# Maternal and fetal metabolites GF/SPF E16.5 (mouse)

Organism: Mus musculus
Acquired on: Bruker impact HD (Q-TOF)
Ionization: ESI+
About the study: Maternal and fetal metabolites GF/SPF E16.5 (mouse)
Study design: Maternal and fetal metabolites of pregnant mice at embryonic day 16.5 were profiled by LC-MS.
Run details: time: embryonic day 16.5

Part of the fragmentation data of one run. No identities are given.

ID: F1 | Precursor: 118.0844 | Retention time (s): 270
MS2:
118.083[100]
98.974[14]
116.057[5]
107.945[3]

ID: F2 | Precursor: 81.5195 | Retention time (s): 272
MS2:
79.016[100]
76.516[12]
79.519[11]

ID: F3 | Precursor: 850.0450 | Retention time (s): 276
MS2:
808.001[100]
850.052[29]
675.986[12]
808.995[10]
654.763[8]
543.951[8]
807.927[8]
799.467[7]
432.924[7]
699.863[6]

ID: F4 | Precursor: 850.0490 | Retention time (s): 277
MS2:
808.000[100]
850.043[19]
675.986[19]
809.002[11]
676.972[9]
821.367[7]
651.779[7]
652.542[7]
169.060[6]
809.047[6]

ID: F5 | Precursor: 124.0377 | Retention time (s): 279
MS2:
124.037[100]
113.965[11]
112.016[3]
104.032[3]
80.050[2]
99.947[2]
90.946[2]

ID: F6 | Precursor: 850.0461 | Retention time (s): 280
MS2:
808.002[100]
850.051[69]
675.993[28]
809.002[22]
371.047[11]
563.968[10]
543.950[9]
669.416[9]
247.930[9]
637.093[8]

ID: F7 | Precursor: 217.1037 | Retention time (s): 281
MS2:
217.102[100]
127.001[16]
132.947[15]
93.069[14]
119.048[14]
142.952[14]
164.062[14]
176.999[13]
151.965[13]
133.961[10]

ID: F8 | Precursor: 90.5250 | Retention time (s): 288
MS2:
87.003[100]
77.996[22]
79.016[9]

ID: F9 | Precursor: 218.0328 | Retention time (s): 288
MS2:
177.013[100]
106.084[92]
198.016[83]
183.004[78]
134.009[72]
98.972[69]
157.996[67]
175.982[64]
100.991[61]
200.037[61]

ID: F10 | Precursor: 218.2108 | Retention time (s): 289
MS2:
218.209[100]
158.991[13]
106.085[8]
192.001[7]
176.954[6]
157.963[6]
206.984[6]
177.005[5]
194.941[5]
195.017[5]

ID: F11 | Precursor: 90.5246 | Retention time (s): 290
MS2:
87.003[100]
82.996[18]
78.000[12]
79.018[11]
88.005[6]
88.019[5]

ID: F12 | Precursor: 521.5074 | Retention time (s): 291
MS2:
498.493[100]
507.502[50]
510.004[18]
500.663[15]
341.064[14]
475.822[11]
504.505[11]
205.944[10]
251.934[10]
438.442[10]

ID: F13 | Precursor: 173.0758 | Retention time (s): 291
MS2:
173.076[100]
149.938[33]
150.013[25]
132.957[20]
130.991[17]
161.083[11]
103.972[11]
133.920[11]
155.030[10]
132.001[9]

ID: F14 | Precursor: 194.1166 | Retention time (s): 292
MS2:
194.115[100]
135.040[22]
152.945[22]
180.987[19]
107.069[14]
110.973[13]
170.945[13]
140.995[11]
171.068[11]
172.977[11]

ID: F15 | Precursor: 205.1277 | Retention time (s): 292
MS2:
205.128[100]
178.122[15]
183.023[8]
165.009[7]
165.983[7]
102.970[6]
185.029[6]
202.129[6]
169.062[6]
146.061[5]

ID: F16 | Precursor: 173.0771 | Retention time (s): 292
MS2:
173.078[100]
131.929[21]
163.976[17]
150.013[12]
131.051[11]
97.991[10]
140.034[10]
142.031[10]
154.073[10]
88.011[10]

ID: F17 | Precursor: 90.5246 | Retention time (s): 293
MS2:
87.003[100]
88.021[19]
77.998[10]
79.014[8]

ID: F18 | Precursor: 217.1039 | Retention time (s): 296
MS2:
217.102[100]
177.001[14]
157.056[11]
206.092[10]
176.024[9]
210.982[9]
155.978[8]
156.960[8]
191.969[8]
212.989[8]

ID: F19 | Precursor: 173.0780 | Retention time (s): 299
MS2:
173.077[100]
131.930[33]
130.991[19]
121.007[14]
132.001[11]
146.996[11]
148.941[11]
148.998[11]
90.901[10]
117.071[10]

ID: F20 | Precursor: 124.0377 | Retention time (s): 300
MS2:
124.037[100]
113.962[15]
109.041[2]
90.944[2]
83.059[2]
96.043[2]
109.942[2]
78.031[1]

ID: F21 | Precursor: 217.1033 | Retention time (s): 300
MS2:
217.102[100]
192.968[17]
158.995[15]
131.860[13]
135.924[11]
195.013[10]
156.976[9]
173.982[9]
177.005[8]
180.138[8]

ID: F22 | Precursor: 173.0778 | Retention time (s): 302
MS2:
173.076[100]
132.003[15]
131.926[13]
167.970[11]
79.017[9]
114.043[8]
154.970[8]
113.941[8]
157.014[7]
148.018[6]

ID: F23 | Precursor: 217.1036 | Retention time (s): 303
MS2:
217.103[100]
176.025[14]
177.012[10]
176.975[9]
206.082[9]
159.005[9]
195.011[8]
196.989[7]
199.070[7]
134.956[7]

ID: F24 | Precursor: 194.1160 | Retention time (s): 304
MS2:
194.115[100]
164.993[14]
153.975[13]
135.042[11]
107.065[10]
107.047[10]
130.979[10]
170.980[10]
113.042[9]
169.980[8]

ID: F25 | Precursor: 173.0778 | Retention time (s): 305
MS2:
173.075[100]
131.929[19]
121.007[12]
167.950[11]
149.962[11]
132.003[10]
119.015[7]
130.989[7]
132.960[6]
150.013[6]

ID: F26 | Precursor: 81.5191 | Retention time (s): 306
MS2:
79.017[100]
76.517[17]

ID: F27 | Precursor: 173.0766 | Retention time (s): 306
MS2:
173.075[100]
149.941[37]
157.087[15]
131.928[14]
139.017[14]
152.982[14]
116.920[12]
139.960[12]
170.988[12]
132.003[11]

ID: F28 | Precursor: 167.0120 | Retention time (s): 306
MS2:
84.958[100]
125.987[43]
162.009[19]
125.963[14]
134.057[14]
142.966[14]
145.998[14]
156.072[14]
114.017[12]
143.994[11]

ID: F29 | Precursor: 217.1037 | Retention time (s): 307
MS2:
217.104[100]
188.794[17]
204.030[14]
173.959[13]
173.990[12]
155.973[12]
135.003[11]
111.109[11]
115.956[10]
212.027[10]

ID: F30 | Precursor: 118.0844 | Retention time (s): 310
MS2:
118.085[100]
102.031[6]

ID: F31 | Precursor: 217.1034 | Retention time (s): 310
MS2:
217.104[100]
165.000[10]
200.012[10]
195.020[8]
194.980[7]
134.939[6]
127.005[6]
144.030[6]
215.059[6]
131.971[6]

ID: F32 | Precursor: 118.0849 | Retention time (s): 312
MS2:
118.084[100]
91.021[8]
115.028[6]
76.926[3]

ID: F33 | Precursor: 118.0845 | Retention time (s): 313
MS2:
118.085[100]
98.976[6]

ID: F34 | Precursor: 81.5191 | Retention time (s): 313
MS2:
79.015[100]
76.516[30]

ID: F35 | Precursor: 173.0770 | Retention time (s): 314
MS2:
173.076[100]
131.928[45]
149.938[36]
149.961[26]
150.010[21]
150.938[19]
155.101[19]
148.995[13]
97.990[12]
131.081[10]

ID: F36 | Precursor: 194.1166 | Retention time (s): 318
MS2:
194.115[100]
182.072[18]
146.997[14]
179.996[14]
154.965[12]
135.039[12]
109.989[9]
134.999[9]
165.061[8]
177.050[8]

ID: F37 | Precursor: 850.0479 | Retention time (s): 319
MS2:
807.999[100]
850.045[51]
809.010[11]
543.961[10]
675.979[9]
299.919[8]
394.021[6]
190.013[6]
362.907[6]
328.967[5]

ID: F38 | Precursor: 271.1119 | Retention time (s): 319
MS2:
271.115[100]
190.074[17]
116.981[15]
210.053[12]
268.947[12]
181.122[11]
158.006[11]
212.093[11]
229.066[11]
169.065[10]

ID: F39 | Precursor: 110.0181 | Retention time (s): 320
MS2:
87.002[100]
98.015[90]
99.014[62]
96.008[57]
88.024[55]
89.018[48]
96.070[48]
85.944[34]

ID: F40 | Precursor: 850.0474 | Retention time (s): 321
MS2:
807.997[100]
850.046[36]
808.999[19]
675.982[14]
810.002[13]
347.152[7]
652.877[7]
573.889[7]
536.250[6]
275.136[6]

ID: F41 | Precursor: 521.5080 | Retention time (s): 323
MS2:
498.496[100]
507.497[93]
519.000[25]
507.996[19]
498.994[18]
442.489[17]
510.000[17]
501.019[15]
168.984[15]
426.734[14]

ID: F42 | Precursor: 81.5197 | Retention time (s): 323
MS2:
79.017[100]
76.513[18]

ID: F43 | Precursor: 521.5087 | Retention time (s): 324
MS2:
498.491[100]
507.493[33]
509.996[18]
507.996[16]
499.003[13]
471.126[12]
258.853[11]
481.952[10]
452.954[9]
210.042[9]

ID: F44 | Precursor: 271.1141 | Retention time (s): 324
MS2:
271.112[100]
123.081[12]
123.002[9]
225.963[9]
158.925[8]
163.106[8]
247.084[8]
203.031[8]
145.014[8]
158.077[7]

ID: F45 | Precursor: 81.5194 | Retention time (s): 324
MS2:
79.017[100]
77.016[23]
78.964[17]
79.113[8]
79.085[8]
79.899[5]

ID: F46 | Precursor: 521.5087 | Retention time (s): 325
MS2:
498.495[100]
507.501[49]
498.993[24]
510.500[9]
229.927[9]
498.892[9]
451.487[8]
509.991[8]
489.468[8]
510.276[8]

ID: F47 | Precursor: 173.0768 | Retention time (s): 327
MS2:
173.076[100]
131.926[16]
149.938[16]
158.056[10]
122.019[9]
126.027[9]
101.947[8]
128.986[8]
131.998[8]
142.953[7]

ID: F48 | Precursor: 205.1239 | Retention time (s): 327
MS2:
187.115[100]
98.975[90]
158.016[78]
145.103[69]
124.023[66]
125.086[66]
139.976[64]
165.089[53]
123.957[45]
199.045[45]

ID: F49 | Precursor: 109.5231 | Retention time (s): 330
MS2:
77.998[100]
87.003[78]
96.010[36]
89.006[23]
86.005[19]
89.866[15]
95.003[14]
99.007[12]
99.945[11]
90.946[8]

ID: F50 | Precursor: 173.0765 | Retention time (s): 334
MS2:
173.077[100]
149.938[29]
150.010[24]
164.051[13]
158.075[12]
160.044[11]
145.096[9]
164.110[8]
116.997[8]
97.989[7]

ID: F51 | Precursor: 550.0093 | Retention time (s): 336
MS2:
526.996[100]
526.506[52]
540.507[43]
531.502[37]
527.493[27]
133.968[25]
545.955[22]
528.519[18]
519.014[17]
446.036[16]

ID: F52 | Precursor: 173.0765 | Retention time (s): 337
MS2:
173.079[100]
131.927[44]
145.104[17]
149.940[17]
155.970[16]
81.067[13]
131.969[13]
132.979[13]
133.954[12]
132.005[11]

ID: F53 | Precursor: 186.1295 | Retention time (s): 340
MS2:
163.113[100]
145.103[56]
127.093[44]
144.978[43]
186.129[43]
125.983[39]
146.017[37]
145.008[32]
98.978[20]
164.115[18]

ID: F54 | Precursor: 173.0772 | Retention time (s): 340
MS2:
173.078[100]
131.929[21]
151.984[10]
132.001[10]
140.982[10]
127.999[8]
111.986[8]
82.063[7]
149.938[7]
141.011[7]

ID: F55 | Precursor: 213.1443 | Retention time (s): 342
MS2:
213.146[100]
191.968[16]
149.939[11]
130.083[10]
131.932[9]
130.860[9]
172.957[8]
186.993[7]
84.959[7]
138.036[7]

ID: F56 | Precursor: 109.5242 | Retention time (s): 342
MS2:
87.003[100]
77.996[66]
90.943[33]
99.016[32]
96.009[25]

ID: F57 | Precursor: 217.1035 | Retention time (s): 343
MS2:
217.105[100]
140.000[32]
98.972[17]
133.926[17]
158.010[14]
198.115[12]
206.192[12]
134.991[11]
135.113[10]
136.928[10]

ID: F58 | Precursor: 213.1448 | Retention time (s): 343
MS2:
213.146[100]
131.929[23]
192.108[19]
191.926[12]
166.977[11]
193.072[11]
207.976[11]
173.046[10]
173.961[10]
194.997[10]

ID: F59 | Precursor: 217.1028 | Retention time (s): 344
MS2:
217.106[100]
198.015[16]
174.965[14]
195.236[12]
134.885[12]
99.002[11]
132.955[9]
116.980[9]
184.054[9]
195.017[8]

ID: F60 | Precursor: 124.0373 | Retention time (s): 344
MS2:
124.037[100]
113.965[7]
78.030[3]

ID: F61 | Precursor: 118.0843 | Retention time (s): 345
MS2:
118.085[100]
98.974[13]
106.041[4]

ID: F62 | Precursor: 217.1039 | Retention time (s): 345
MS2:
217.102[100]
177.003[12]
167.144[11]
191.992[10]
162.022[10]
194.024[10]
192.957[9]
199.123[9]
174.050[8]
190.984[8]

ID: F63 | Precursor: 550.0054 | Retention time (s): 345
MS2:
526.987[100]
531.497[40]
527.505[21]
152.984[20]
491.164[14]
486.450[13]
537.013[13]
452.006[13]
498.488[13]
161.001[12]

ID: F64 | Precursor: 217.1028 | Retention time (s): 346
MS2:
217.104[100]
189.133[16]
133.064[15]
135.039[11]
95.019[10]
119.005[9]
133.921[8]
173.979[8]
185.077[8]
139.982[7]

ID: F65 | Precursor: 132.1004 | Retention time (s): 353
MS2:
132.101[100]
86.094[95]
111.003[21]
91.051[17]
113.963[17]
130.061[17]
98.016[15]
86.025[9]
90.902[8]
88.013[7]

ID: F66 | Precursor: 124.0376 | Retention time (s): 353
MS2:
124.038[100]
80.047[6]
113.960[5]
96.043[2]

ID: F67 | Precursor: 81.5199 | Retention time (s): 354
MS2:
79.017[100]
76.515[16]
80.019[9]
76.889[5]

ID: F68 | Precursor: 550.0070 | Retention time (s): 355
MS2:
526.999[100]
526.497[25]
526.012[15]
541.006[15]
531.501[15]
503.005[14]
533.515[13]
519.497[13]
161.979[12]
504.144[12]

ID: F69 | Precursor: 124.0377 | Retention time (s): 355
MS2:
124.038[100]
113.962[10]
95.879[4]

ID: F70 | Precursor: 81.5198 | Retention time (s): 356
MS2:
79.016[100]
76.516[10]

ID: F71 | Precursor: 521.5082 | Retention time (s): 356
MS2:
498.493[100]
507.494[45]
489.486[23]
509.995[22]
212.918[17]
363.954[14]
453.946[13]
454.130[12]
499.002[12]
268.996[11]

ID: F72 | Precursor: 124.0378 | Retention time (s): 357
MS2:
124.039[100]
118.047[2]
113.962[1]
84.956[1]

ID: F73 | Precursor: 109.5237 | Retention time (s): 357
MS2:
96.009[100]
87.004[75]
79.016[58]
77.998[48]
98.021[27]

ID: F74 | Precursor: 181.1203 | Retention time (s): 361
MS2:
181.119[100]
140.002[53]
98.974[46]
176.023[35]
163.112[24]
116.983[22]
139.078[19]
163.979[19]
107.082[19]
158.007[18]

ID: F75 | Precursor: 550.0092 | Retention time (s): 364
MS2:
526.997[100]
526.506[43]
115.960[38]
528.002[22]
535.316[20]
536.973[19]
454.939[18]
339.934[17]
372.260[16]
385.040[16]

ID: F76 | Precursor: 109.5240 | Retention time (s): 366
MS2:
105.013[100]
87.002[93]
77.998[66]
86.006[36]
107.018[36]
82.997[29]
96.008[28]
94.890[13]

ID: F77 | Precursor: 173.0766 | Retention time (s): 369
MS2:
173.078[100]
131.928[28]
149.937[18]
150.012[13]
110.915[11]
132.994[10]
130.991[8]
145.098[8]
131.972[7]
145.031[7]

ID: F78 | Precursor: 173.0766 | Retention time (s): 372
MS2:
173.077[100]
131.927[16]
150.017[10]
115.107[9]
132.932[8]
149.940[8]
126.021[8]
160.883[8]
130.092[7]
155.970[7]

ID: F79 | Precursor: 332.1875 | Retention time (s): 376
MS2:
332.190[100]
258.115[16]
195.078[14]
178.079[13]
132.006[9]
315.167[9]
230.120[9]
88.019[8]
151.053[8]
183.002[8]

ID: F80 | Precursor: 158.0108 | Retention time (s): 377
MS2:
98.972[100]
97.984[39]
156.057[38]
102.087[34]
117.068[31]
135.003[31]
116.984[22]

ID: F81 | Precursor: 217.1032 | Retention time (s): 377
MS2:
217.103[100]
176.018[15]
155.975[13]
137.991[10]
175.008[10]
115.986[9]
156.040[8]
194.983[7]
186.921[7]
133.965[6]

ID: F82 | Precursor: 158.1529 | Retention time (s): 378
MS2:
158.153[100]
102.090[12]
146.073[11]
146.034[7]
90.978[6]
98.974[6]
138.060[6]
115.052[6]
138.001[6]
117.955[5]

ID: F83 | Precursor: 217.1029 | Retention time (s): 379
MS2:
217.103[100]
176.006[15]
156.001[13]
193.994[12]
151.981[11]
148.911[11]
98.972[10]
124.967[10]
140.109[10]
194.982[10]

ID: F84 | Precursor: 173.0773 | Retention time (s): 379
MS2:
173.076[100]
131.928[32]
121.008[14]
154.958[14]
137.051[10]
146.913[10]
132.890[9]
132.956[9]
86.896[8]
132.003[8]

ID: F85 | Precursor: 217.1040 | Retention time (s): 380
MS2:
217.103[100]
148.986[14]
157.007[10]
159.004[10]
104.039[9]
129.961[9]
195.929[8]
83.083[7]
97.064[7]
99.020[7]

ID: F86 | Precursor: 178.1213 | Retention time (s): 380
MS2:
178.121[100]
172.014[13]
79.052[8]
74.926[7]
137.959[7]
120.054[7]
159.001[7]
76.928[6]
130.997[5]

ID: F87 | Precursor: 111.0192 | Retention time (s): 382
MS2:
87.003[100]
88.024[32]
98.005[20]
89.001[18]
77.990[16]
109.019[16]
96.007[14]
77.976[13]
88.004[13]
83.996[12]

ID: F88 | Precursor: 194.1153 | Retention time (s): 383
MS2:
194.117[100]
135.041[23]
141.951[11]
170.122[10]
118.922[9]
146.996[9]
151.954[8]
169.919[7]
179.974[6]
184.993[6]

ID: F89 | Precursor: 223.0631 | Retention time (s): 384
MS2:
223.063[100]
207.029[65]
190.996[22]
121.065[15]
209.009[14]
98.976[11]
199.987[9]
160.985[9]
210.991[9]
216.999[8]

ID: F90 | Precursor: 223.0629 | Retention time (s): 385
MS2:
223.063[100]
207.033[66]
209.008[10]
91.051[9]
208.040[7]
127.037[7]
149.025[7]
100.968[6]
199.988[6]
191.002[6]

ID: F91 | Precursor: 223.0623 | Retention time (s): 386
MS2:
207.028[100]
223.061[99]
191.001[54]
149.023[45]
200.986[36]
98.978[34]
209.014[33]
99.046[32]
201.966[31]
109.025[23]

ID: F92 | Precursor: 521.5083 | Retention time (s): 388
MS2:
498.491[100]
507.513[59]
498.986[23]
508.000[18]
346.968[15]
154.035[14]
99.985[14]
211.067[14]
378.973[14]
395.998[14]

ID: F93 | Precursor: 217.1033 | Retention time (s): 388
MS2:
217.104[100]
195.041[11]
128.084[9]
125.028[9]
178.916[9]
192.971[8]
116.990[7]
173.959[7]
175.988[7]
194.957[6]

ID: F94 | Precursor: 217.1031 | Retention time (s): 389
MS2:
217.102[100]
152.070[10]
158.999[10]
171.001[8]
144.997[7]
158.011[7]
161.097[7]
195.016[7]
185.088[6]
134.888[6]

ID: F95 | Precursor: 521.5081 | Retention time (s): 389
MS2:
498.490[100]
386.289[21]
509.994[21]
498.453[19]
499.000[17]
247.935[16]
501.767[15]
265.108[14]
419.058[14]
478.004[14]

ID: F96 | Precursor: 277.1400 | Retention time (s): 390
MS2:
275.041[100]
274.024[88]
218.055[80]
177.010[76]
184.944[74]
206.043[70]
137.087[68]
265.080[66]
229.997[64]
188.033[62]

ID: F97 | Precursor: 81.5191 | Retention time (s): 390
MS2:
79.017[100]
76.514[22]
77.015[13]
79.519[10]

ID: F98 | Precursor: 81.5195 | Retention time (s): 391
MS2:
79.016[100]
76.511[10]

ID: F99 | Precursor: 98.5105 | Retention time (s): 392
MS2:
87.002[100]
96.009[48]
81.959[32]

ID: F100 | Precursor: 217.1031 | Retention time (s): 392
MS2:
217.102[100]
98.973[14]
158.933[12]
139.002[11]
106.033[11]
130.994[11]
215.139[11]
162.025[10]
139.021[10]
110.972[10]

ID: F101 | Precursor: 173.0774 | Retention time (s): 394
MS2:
173.077[100]
131.927[22]
150.015[14]
129.931[12]
100.989[10]
123.055[10]
133.922[10]
149.004[9]
90.945[9]
117.069[8]

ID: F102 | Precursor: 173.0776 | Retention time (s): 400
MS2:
173.077[100]
131.928[37]
130.065[12]
149.938[11]
130.988[10]
131.026[9]
170.063[9]
145.092[8]
152.068[7]
118.033[7]

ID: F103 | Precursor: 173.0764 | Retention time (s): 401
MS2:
173.076[100]
131.927[24]
149.940[21]
87.906[13]
149.000[12]
131.015[11]
99.056[11]
132.005[10]
134.050[10]
128.067[9]

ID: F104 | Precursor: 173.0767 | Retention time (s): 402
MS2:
173.075[100]
131.929[23]
149.936[14]
135.048[13]
111.984[12]
146.022[11]
167.045[11]
161.064[10]
108.908[9]
102.045[8]

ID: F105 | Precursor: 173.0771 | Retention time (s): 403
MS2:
173.077[100]
131.928[29]
149.935[20]
84.958[18]
154.058[14]
125.963[12]
111.069[12]
130.009[11]
139.018[9]
149.985[9]

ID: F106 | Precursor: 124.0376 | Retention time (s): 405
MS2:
124.038[100]
113.962[4]
80.049[3]
121.024[2]
116.959[2]
99.946[2]

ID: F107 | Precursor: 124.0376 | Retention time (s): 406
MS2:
124.038[100]
113.962[7]
90.946[3]
96.033[2]
80.048[1]

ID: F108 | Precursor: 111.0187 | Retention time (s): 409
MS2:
87.004[100]
99.011[94]
88.004[24]
96.009[21]
77.999[17]
83.991[15]
86.015[14]
82.993[14]
90.007[13]
93.031[13]

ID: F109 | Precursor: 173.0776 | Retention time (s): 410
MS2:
173.078[100]
132.004[41]
150.012[25]
149.941[23]
131.928[16]
165.963[16]
125.955[14]
114.056[13]
155.102[12]
130.987[10]

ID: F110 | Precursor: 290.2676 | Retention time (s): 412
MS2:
290.266[100]
288.288[41]
242.248[12]
106.086[5]
243.245[4]
83.019[4]
250.026[3]
162.996[3]
125.092[3]
223.024[3]

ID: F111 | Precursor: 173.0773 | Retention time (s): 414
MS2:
173.077[100]
150.050[12]
131.906[10]
161.978[10]
132.958[7]
149.964[7]
139.020[6]
150.966[6]
131.928[5]
75.054[4]

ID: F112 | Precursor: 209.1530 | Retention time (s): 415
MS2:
209.151[100]
150.071[28]
149.061[17]
127.935[16]
127.131[15]
136.058[14]
188.096[14]
125.984[14]
179.086[14]
84.957[13]

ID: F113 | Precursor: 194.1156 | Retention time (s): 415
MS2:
194.117[100]
135.044[17]
117.035[6]
150.953[5]
149.057[5]
182.022[4]
175.107[4]
134.961[4]
109.959[4]
158.019[4]

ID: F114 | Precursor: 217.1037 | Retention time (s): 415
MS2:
217.102[100]
133.926[10]
161.066[10]
193.988[9]
204.101[9]
191.936[8]
189.089[8]
143.087[7]
135.930[7]
99.984[7]

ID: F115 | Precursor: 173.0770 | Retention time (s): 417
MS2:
173.077[100]
131.929[29]
125.071[18]
123.048[14]
75.025[12]
132.893[10]
87.078[9]
162.074[8]
133.927[7]
150.011[6]

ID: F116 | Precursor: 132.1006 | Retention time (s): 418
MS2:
132.100[100]
86.094[48]
113.966[13]
120.028[8]
112.993[7]
90.900[6]
104.008[5]

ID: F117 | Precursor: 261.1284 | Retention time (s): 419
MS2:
261.128[100]
201.012[20]
177.023[15]
219.963[14]
98.981[12]
158.973[12]
119.089[10]
187.050[10]
190.950[10]
217.917[10]

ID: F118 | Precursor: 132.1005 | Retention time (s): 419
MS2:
86.094[100]
132.100[91]
90.904[24]
87.098[23]
116.043[23]
112.018[20]
111.017[17]
113.967[14]
88.999[13]
108.100[12]
